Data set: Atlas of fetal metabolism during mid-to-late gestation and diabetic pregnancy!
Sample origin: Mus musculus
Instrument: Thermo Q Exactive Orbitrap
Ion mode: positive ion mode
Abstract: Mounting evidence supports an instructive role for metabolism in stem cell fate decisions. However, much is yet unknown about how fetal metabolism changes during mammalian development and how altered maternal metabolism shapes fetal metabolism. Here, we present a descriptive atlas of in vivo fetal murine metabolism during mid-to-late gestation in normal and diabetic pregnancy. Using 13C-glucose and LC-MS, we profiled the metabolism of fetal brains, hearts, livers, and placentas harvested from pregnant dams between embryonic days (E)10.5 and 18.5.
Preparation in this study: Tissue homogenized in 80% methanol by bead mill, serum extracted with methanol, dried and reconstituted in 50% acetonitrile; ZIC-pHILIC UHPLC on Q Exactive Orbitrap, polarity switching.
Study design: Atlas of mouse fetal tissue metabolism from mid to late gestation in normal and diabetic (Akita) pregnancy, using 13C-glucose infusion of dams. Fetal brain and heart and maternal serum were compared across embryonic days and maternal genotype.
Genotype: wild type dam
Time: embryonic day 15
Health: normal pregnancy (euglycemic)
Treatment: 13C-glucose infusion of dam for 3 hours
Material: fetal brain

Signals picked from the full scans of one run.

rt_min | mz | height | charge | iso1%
5.29 | 244.0750 | 4.0e4 | - | -
5.29 | 201.0862 | 3.8e4 | - | -
5.29 | 412.1386 | 3.7e4 | - | -
5.29 | 234.0964 | 3.3e4 | - | -
5.29 | 138.0371 | 2.6e4 | - | -
5.29 | 201.1238 | 2.6e4 | - | -
5.29 | 623.1213 | 2.5e4 | - | -
5.29 | 101.0599 | 2.5e4 | - | -
5.29 | 203.1830 | 2.1e4 | - | -
5.29 | 146.0267 | 2.0e4 | - | -
5.29 | 667.0858 | 1.9e4 | - | -
5.29 | 456.1022 | 1.8e4 | - | -
5.29 | 174.1121 | 1.7e4 | - | -
5.29 | 249.0298 | 1.3e4 | - | -
5.34 | 224.1122 | 1.1e5 | - | -
5.34 | 466.1183 | 7.2e4 | - | -
5.34 | 448.1810 | 6.3e4 | - | -
5.34 | 266.1227 | 5.3e4 | - | -
5.34 | 217.1541 | 4.9e4 | - | -
5.34 | 359.1832 | 4.8e4 | - | -
5.34 | 249.1080 | 4.1e4 | - | -
5.34 | 452.1221 | 3.9e4 | - | -
5.34 | 260.0690 | 3.8e4 | - | -
5.34 | 244.1031 | 3.3e4 | - | -
5.34 | 244.1170 | 3.0e4 | - | -
5.34 | 238.1277 | 3.0e4 | - | -
5.34 | 192.0862 | 2.7e4 | - | -
5.34 | 278.1337 | 2.5e4 | - | -
5.34 | 82.9891 | 2.3e4 | - | -
5.34 | 280.2624 | 2.1e4 | - | -
5.34 | 487.0582 | 1.8e4 | - | -
5.39 | 212.0839 | 1.5e5 | - | -
5.39 | 212.1113 | 7.9e4 | - | -
5.39 | 245.0892 | 7.7e4 | - | -
5.39 | 158.0444 | 6.5e4 | - | -
5.39 | 212.1364 | 4.3e4 | - | -
5.39 | 247.1022 | 4.3e4 | - | -
5.39 | 348.0655 | 4.0e4 | - | -
5.39 | 238.0738 | 3.6e4 | - | -
5.39 | 192.1591 | 3.6e4 | - | -
5.39 | 212.0714 | 3.2e4 | - | -
5.39 | 113.0476 | 2.8e4 | - | -
5.39 | 197.0529 | 2.7e4 | - | -
5.39 | 380.1298 | 2.6e4 | - | -
5.39 | 104.0989 | 2.6e4 | - | -
5.39 | 235.1169 | 2.5e4 | - | -
5.39 | 112.0460 | 2.3e4 | - | -
5.39 | 112.0377 | 1.8e4 | - | -
5.39 | 104.0589 | 1.8e4 | - | -
5.44 | 216.0973 | 1.7e5 | 1 | 12
5.44 | 212.0861 | 1.3e5 | - | -
5.44 | 244.0791 | 6.6e4 | - | -
5.44 | 127.0500 | 5.7e4 | - | -
5.44 | 192.0498 | 5.5e4 | - | -
5.44 | 243.9930 | 5.3e4 | - | -
5.44 | 292.1492 | 5.2e4 | - | -
5.44 | 396.1071 | 5.1e4 | - | -
5.44 | 244.0816 | 4.4e4 | - | -
5.44 | 312.1641 | 3.7e4 | - | -
5.44 | 203.1021 | 3.6e4 | - | -
5.44 | 422.1036 | 3.2e4 | - | -
5.44 | 212.0779 | 3.2e4 | - | -
5.44 | 391.1805 | 2.8e4 | - | -
5.44 | 182.1019 | 2.4e4 | - | -
5.44 | 339.1750 | 2.3e4 | - | -
5.44 | 277.0844 | 2.0e4 | - | -
5.44 | 492.1931 | 1.8e4 | - | -
5.44 | 429.2439 | 1.8e4 | - | -
5.44 | 171.1087 | 1.7e4 | - | -
5.44 | 159.0647 | 1.4e4 | - | -
5.49 | 84.0812 | 1.6e5 | - | -
5.49 | 212.1268 | 1.6e5 | - | -
5.49 | 212.1765 | 1.4e5 | - | -
5.49 | 356.2167 | 1.0e5 | 1 | 22
5.49 | 378.1316 | 7.8e4 | - | -
5.49 | 166.1070 | 6.4e4 | - | -
5.49 | 159.1124 | 5.2e4 | - | -
5.49 | 164.0735 | 4.6e4 | - | -
5.49 | 212.1150 | 4.2e4 | - | -
5.49 | 188.1277 | 4.1e4 | - | -
5.49 | 212.0742 | 4.0e4 | - | -
5.49 | 155.0099 | 3.7e4 | - | -
5.49 | 152.0372 | 3.7e4 | - | -
5.49 | 188.0912 | 3.1e4 | - | -
5.49 | 244.1096 | 2.5e4 | - | -
5.49 | 177.0864 | 2.5e4 | - | -
5.49 | 112.0635 | 2.4e4 | - | -
5.49 | 172.0365 | 2.3e4 | - | -
5.49 | 112.0822 | 2.3e4 | - | -
5.49 | 435.2069 | 2.2e4 | - | -
5.49 | 104.0823 | 2.1e4 | - | -
5.49 | 100.1123 | 2.0e4 | - | -
5.49 | 288.2021 | 1.9e4 | - | -
5.49 | 199.1689 | 1.3e4 | - | -
5.55 | 118.0532 | 1.6e5 | - | -
5.55 | 217.0676 | 6.0e4 | - | -
5.55 | 304.1492 | 5.9e4 | - | -
5.55 | 244.1956 | 3.9e4 | - | -
5.55 | 130.0957 | 3.6e4 | - | -
5.55 | 130.0755 | 3.6e4 | - | -
